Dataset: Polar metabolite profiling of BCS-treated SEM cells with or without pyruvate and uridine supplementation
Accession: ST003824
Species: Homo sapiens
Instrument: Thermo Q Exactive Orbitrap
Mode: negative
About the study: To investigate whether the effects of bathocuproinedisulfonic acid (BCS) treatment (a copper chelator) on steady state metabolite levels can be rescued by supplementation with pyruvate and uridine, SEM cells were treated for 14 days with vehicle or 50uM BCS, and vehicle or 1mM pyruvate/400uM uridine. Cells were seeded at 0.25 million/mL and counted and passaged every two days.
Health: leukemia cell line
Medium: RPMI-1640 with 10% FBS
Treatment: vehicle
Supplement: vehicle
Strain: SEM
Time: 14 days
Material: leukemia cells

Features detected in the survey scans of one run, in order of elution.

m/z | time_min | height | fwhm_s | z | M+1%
407.044 | 9.46 | 8.9e4 | 17 | - | -
461.074 | 9.46 | 8.4e4 | 17 | - | -
188.056 | 9.46 | 6.1e5 | 9 | - | -
392.052 | 9.46 | 5.9e5 | 17 | - | -
390.036 | 9.46 | 4.6e5 | 20 | - | -
161.009 | 9.46 | 3.4e5 | 83 | - | -
185.986 | 9.46 | 2.4e5 | 7 | - | -
409.008 | 9.46 | 2.0e5 | 6 | 1 | 7
407.064 | 9.46 | 1.9e5 | 13 | - | -
254.991 | 9.46 | 1.9e5 | 4 | - | -
327.033 | 9.46 | 1.5e5 | 13 | - | -
138.986 | 9.46 | 1.4e5 | 15 | - | -
377.042 | 9.46 | 1.3e5 | 17 | - | -
275.013 | 9.46 | 1.3e5 | 23 | - | -
261.149 | 9.46 | 1.3e5 | 6 | - | -
169.016 | 9.46 | 1.3e5 | 43 | - | -
395.053 | 9.46 | 1.0e5 | 11 | - | -
349.058 | 9.46 | 9.6e4 | 4 | - | -
581.017 | 9.46 | 8.8e4 | 6 | - | -
243.062 | 9.46 | 8.7e4 | 8 | - | -
291.008 | 9.46 | 7.9e4 | 4 | - | -
402.048 | 9.46 | 7.6e4 | 6 | - | -
321.001 | 9.46 | 7.0e4 | 9 | - | -
227.129 | 9.46 | 6.9e4 | 4 | - | -
291.160 | 9.46 | 6.7e4 | 4 | - | -
322.981 | 9.46 | 6.7e4 | 12 | - | -
265.056 | 9.46 | 6.4e4 | 6 | - | -
315.012 | 9.46 | 6.0e4 | 4 | - | -
361.022 | 9.48 | 2.0e5 | 15 | 1 | 6
408.060 | 9.49 | 4.5e5 | 15 | - | -
145.051 | 9.49 | 2.5e5 | 15 | - | -
627.984 | 9.49 | 1.7e5 | 5 | 1 | 40
124.023 | 9.49 | 1.7e5 | 33 | - | -
682.132 | 9.49 | 1.6e5 | 12 | 1 | 29
173.082 | 9.49 | 1.2e5 | 28 | - | -
306.008 | 9.49 | 7.9e4 | 6 | - | -
269.248 | 9.49 | 7.3e4 | 54 | - | -
143.035 | 9.49 | 6.7e4 | 10 | - | -
247.046 | 9.49 | 6.6e4 | 18 | - | -
418.980 | 9.49 | 6.6e4 | 10 | - | -
422.003 | 9.49 | 6.5e4 | 4 | - | -
265.164 | 9.49 | 6.3e4 | 4 | - | -
249.061 | 9.49 | 6.0e4 | 9 | - | -
562.056 | 9.49 | 6.0e4 | 6 | - | -
223.046 | 9.49 | 5.8e4 | 4 | - | -
265.083 | 9.49 | 5.4e4 | 7 | - | -
427.991 | 9.49 | 5.3e4 | 7 | - | -
353.009 | 9.51 | 2.1e5 | 10 | 1 | 13
589.025 | 9.51 | 2.1e5 | 7 | 1 | 33
121.029 | 9.51 | 1.0e6 | 135 | - | -
152.989 | 9.51 | 8.2e5 | 104 | - | -
119.035 | 9.51 | 6.1e5 | 58 | - | -
157.087 | 9.51 | 2.4e5 | 507 | - | -
389.034 | 9.51 | 1.9e5 | 11 | - | -
166.054 | 9.51 | 1.8e5 | 175 | - | -
154.015 | 9.51 | 1.6e5 | 13 | - | -
129.030 | 9.51 | 7.5e4 | 9 | - | -
251.041 | 9.51 | 6.5e4 | 4 | - | -
345.044 | 9.51 | 6.0e4 | 6 | - | -
432.975 | 9.51 | 5.8e4 | 7 | - | -
349.041 | 9.54 | 2.1e5 | 20 | - | -
197.977 | 9.54 | 1.8e5 | 9 | - | -
159.066 | 9.54 | 1.3e5 | 133 | - | -
471.025 | 9.54 | 1.0e5 | 13 | 1 | 31
425.037 | 9.54 | 9.6e4 | 18 | - | -
397.964 | 9.54 | 8.9e4 | 9 | - | -
135.971 | 9.54 | 7.9e4 | 6 | - | -
131.023 | 9.54 | 7.8e4 | 7 | - | -
228.996 | 9.54 | 7.2e4 | 13 | - | -
545.082 | 9.54 | 7.1e4 | 6 | - | -
112.999 | 9.54 | 6.4e4 | 6 | - | -
221.082 | 9.54 | 6.2e4 | 8 | - | -
172.142 | 9.54 | 5.9e4 | 6 | - | -
155.071 | 9.54 | 5.7e4 | 6 | - | -
104.035 | 9.56 | 5.1e5 | 10 | - | -
305.051 | 9.56 | 3.6e5 | 24 | - | -
278.998 | 9.56 | 2.3e5 | 15 | - | -
108.042 | 9.56 | 2.0e5 | 7 | - | -
390.048 | 9.56 | 1.9e5 | 15 | - | -
88.988 | 9.56 | 1.4e5 | 84 | - | -
191.011 | 9.56 | 1.4e5 | 19 | - | -
185.118 | 9.56 | 1.3e5 | 37 | - | -
146.092 | 9.56 | 1.2e5 | 6 | - | -
344.048 | 9.56 | 1.2e5 | 7 | - | -
191.012 | 9.56 | 1.2e5 | 12 | - | -
172.958 | 9.56 | 1.0e5 | 7 | - | -
201.113 | 9.56 | 9.9e4 | 71 | - | -
174.013 | 9.56 | 9.6e4 | 24 | - | -
92.022 | 9.56 | 7.9e4 | 24 | - | -
187.061 | 9.56 | 7.9e4 | 7 | - | -
405.029 | 9.56 | 7.8e4 | 14 | - | -
389.053 | 9.56 | 7.3e4 | 4 | - | -
126.020 | 9.56 | 7.0e4 | 16 | - | -
278.002 | 9.56 | 6.0e4 | 10 | - | -
265.020 | 9.56 | 5.9e4 | 6 | - | -
102.028 | 9.56 | 5.7e4 | 9 | - | -
356.976 | 9.58 | 7.4e4 | 9 | - | -
213.981 | 9.59 | 5.0e5 | 36 | - | -
74.025 | 9.59 | 4.6e5 | 12 | - | -
136.040 | 9.59 | 2.0e5 | 21 | - | -
